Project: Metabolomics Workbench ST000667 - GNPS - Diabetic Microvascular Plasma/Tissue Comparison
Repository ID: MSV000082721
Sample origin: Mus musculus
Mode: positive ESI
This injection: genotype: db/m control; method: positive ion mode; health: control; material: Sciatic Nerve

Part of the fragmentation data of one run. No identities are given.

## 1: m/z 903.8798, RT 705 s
59.063 [568] 576.508 [222] 601.520 [443] 602.521 [940] 603.531 [5231] 604.535 [10000] 605.544 [536] 606.548 [782] 886.786 [709]

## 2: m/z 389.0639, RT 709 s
116.968 [3040] 134.979 [525] 152.990 [242] 195.036 [10000] 263.013 [207] 329.003 [217] 371.056 [1450] 389.064 [854]

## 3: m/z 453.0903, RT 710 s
217.017 [2886] 259.063 [10000] 348.876 [333] 453.093 [3708]

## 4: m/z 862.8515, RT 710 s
519.512 [679] 533.529 [710] 547.538 [395] 563.504 [936] 563.575 [3491] 577.519 [445] 589.517 [612] 589.587 [3171] 591.606 [4695] 862.853 [10000]

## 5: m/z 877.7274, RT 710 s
575.496 [139] 576.506 [243] 577.516 [2285] 578.519 [3794] 579.530 [137] 580.533 [220] 603.533 [1088] 604.534 [2581] 860.769 [276] 877.725 [10000]

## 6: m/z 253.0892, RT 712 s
59.064 [3479] 88.937 [316] 114.953 [346] 116.968 [7227] 134.980 [618] 152.988 [240] 195.037 [10000] 253.091 [1104]

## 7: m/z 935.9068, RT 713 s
59.064 [905] 605.543 [273] 662.651 [342] 853.719 [8088] 877.727 [460] 925.836 [640] 925.866 [1122] 925.895 [270] 932.828 [541] 935.900 [10000]

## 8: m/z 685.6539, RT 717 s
123.117 [526] 373.232 [80] 491.381 [91] 581.200 [99] 683.451 [431] 685.653 [10000]

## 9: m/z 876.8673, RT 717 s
575.501 [826] 576.504 [787] 577.517 [10000] 577.589 [827] 578.518 [463] 579.525 [675] 602.519 [585] 603.533 [5802] 605.541 [472] 605.622 [1565]

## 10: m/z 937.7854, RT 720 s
59.063 [1374] 627.529 [606] 745.460 [330] 852.716 [971] 854.726 [883] 855.738 [10000] 877.646 [358] 879.734 [2780] 893.702 [361]

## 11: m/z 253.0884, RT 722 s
59.064 [3894] 88.939 [298] 114.953 [233] 116.969 [7368] 134.979 [664] 152.989 [308] 195.036 [10000] 253.090 [1168]

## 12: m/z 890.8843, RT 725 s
547.544 [1713] 561.560 [1066] 575.575 [900] 589.588 [1105] 591.534 [1296] 591.606 [3938] 605.622 [886] 617.623 [1830] 619.637 [2120] 890.883 [10000]

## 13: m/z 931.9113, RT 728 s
59.063 [4086] 603.531 [2855] 604.535 [4982] 630.549 [927] 631.563 [4764] 632.566 [10000] 634.578 [848] 849.692 [3038] 873.708 [4912] 914.806 [969]

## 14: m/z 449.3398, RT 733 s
59.063 [10000] 120.970 [2394] 195.040 [4180] 239.000 [6167] 255.105 [4346] 284.973 [2296] 321.020 [2437] 344.901 [2527] 361.026 [2585] 449.346 [9033]

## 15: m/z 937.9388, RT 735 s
59.064 [199] 854.734 [64] 855.729 [1017] 855.755 [527] 864.841 [155] 864.868 [200] 877.745 [65] 879.750 [124] 893.704 [70] 937.936 [10000]

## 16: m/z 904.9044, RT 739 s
561.559 [2823] 577.516 [927] 589.587 [1047] 603.531 [4427] 604.537 [4237] 605.544 [10000] 605.620 [2651] 631.565 [954] 633.649 [1108] 904.899 [7354]

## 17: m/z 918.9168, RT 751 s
59.063 [1900] 547.539 [606] 561.560 [898] 575.575 [4085] 589.589 [1680] 603.603 [594] 619.635 [3030] 647.669 [770] 831.580 [856] 918.915 [10000]

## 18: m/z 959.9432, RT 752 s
59.063 [455] 660.591 [163] 825.691 [132] 853.717 [258] 877.720 [5308] 881.779 [183] 901.715 [138] 959.940 [10000]

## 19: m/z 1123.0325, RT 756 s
599.501 [1470] 823.748 [302] 825.764 [2622] 827.778 [262] 1087.996 [99] 1105.997 [1183] 1123.029 [10000]

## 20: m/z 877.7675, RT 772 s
575.504 [622] 576.504 [762] 577.517 [5726] 578.518 [10000] 579.522 [404] 580.529 [436] 597.482 [332] 603.531 [2693] 604.536 [5759] 860.773 [340]

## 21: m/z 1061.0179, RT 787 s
549.483 [178] 563.497 [127] 577.516 [1488] 591.534 [125] 759.720 [131] 761.733 [1830] 787.750 [2327] 789.767 [249] 815.787 [165] 1061.014 [10000]

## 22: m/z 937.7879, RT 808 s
59.064 [677] 555.009 [150] 852.651 [139] 852.703 [382] 855.734 [2031] 877.429 [411] 877.629 [564] 879.740 [482] 937.792 [10000]

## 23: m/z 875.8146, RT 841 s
575.501 [5283] 576.505 [10000] 577.515 [2654] 578.520 [5439] 601.517 [2978] 602.521 [6815] 603.531 [1304] 604.536 [2600] 690.644 [4615] 858.758 [1470]

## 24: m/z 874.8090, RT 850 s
573.489 [233] 575.501 [10000] 576.505 [346] 577.516 [5650] 601.516 [6478] 602.520 [209] 603.531 [2723] 689.641 [4647] 857.751 [1007]

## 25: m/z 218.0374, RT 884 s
98.976 [10000] 116.986 [660] 129.055 [509] 140.001 [1252] 157.974 [904] 158.013 [5219] 158.997 [787] 176.022 [486] 176.998 [469] 201.111 [789]

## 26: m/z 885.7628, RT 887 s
59.063 [786] 825.534 [938] 855.299 [191] 885.766 [10000]

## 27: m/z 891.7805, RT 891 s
59.063 [10000] 591.533 [899] 592.536 [3690] 604.551 [1635] 804.554 [3042]

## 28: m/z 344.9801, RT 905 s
104.992 [2854] 180.977 [704] 181.015 [1018] 199.025 [1002] 222.906 [349] 262.981 [10000] 266.952 [550] 284.961 [599] 328.081 [3503] 344.985 [8677]

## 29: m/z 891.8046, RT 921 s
59.064 [443] 592.544 [291] 697.463 [315] 804.552 [207] 804.575 [451] 879.755 [118] 891.801 [10000]

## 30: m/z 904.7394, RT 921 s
549.477 [140] 577.506 [143] 602.520 [146] 603.533 [1459] 604.528 [886] 604.549 [477] 605.546 [3333] 607.556 [331] 841.539 [130] 904.741 [10000]

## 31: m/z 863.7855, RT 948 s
59.063 [773] 563.498 [519] 564.502 [495] 566.517 [248] 590.532 [507] 604.540 [423] 678.537 [543] 742.440 [227] 803.492 [295] 863.777 [10000]

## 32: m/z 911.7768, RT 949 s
59.063 [443] 717.577 [234] 807.610 [199] 824.543 [301] 829.700 [352] 850.536 [217] 851.465 [191] 851.548 [382] 894.631 [327] 911.781 [10000]

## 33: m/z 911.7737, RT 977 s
59.064 [558] 824.521 [176] 824.541 [351] 829.725 [286] 851.473 [379] 851.492 [89] 851.541 [379] 911.779 [10000]

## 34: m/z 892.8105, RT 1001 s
59.063 [735] 323.095 [437] 575.377 [739] 810.611 [369] 827.656 [1445] 845.668 [1438] 856.514 [332] 857.705 [3062] 875.724 [887] 892.815 [10000]

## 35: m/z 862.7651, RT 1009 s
59.064 [390] 563.502 [1281] 575.506 [381] 577.514 [706] 589.514 [983] 591.529 [347] 603.537 [487] 677.629 [248] 775.507 [177] 862.771 [10000]

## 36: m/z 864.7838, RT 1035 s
59.063 [555] 565.515 [542] 577.504 [320] 577.536 [91] 591.538 [786] 679.561 [446] 782.557 [1276] 864.784 [10000]

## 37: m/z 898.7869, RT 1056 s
339.289 [151] 530.245 [82] 599.498 [1985] 600.507 [82] 601.515 [3005] 713.626 [125] 713.652 [120] 881.754 [1004] 895.935 [78] 898.781 [10000]

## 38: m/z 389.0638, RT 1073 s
116.969 [3169] 134.979 [471] 152.989 [236] 195.036 [10000] 371.054 [1968] 389.064 [673]

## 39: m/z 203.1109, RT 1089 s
82.999 [5928] 101.009 [10000] 111.004 [602] 119.020 [2053] 143.019 [1869] 143.055 [4282] 161.030 [1130] 161.066 [2517] 161.968 [428] 203.113 [1294]
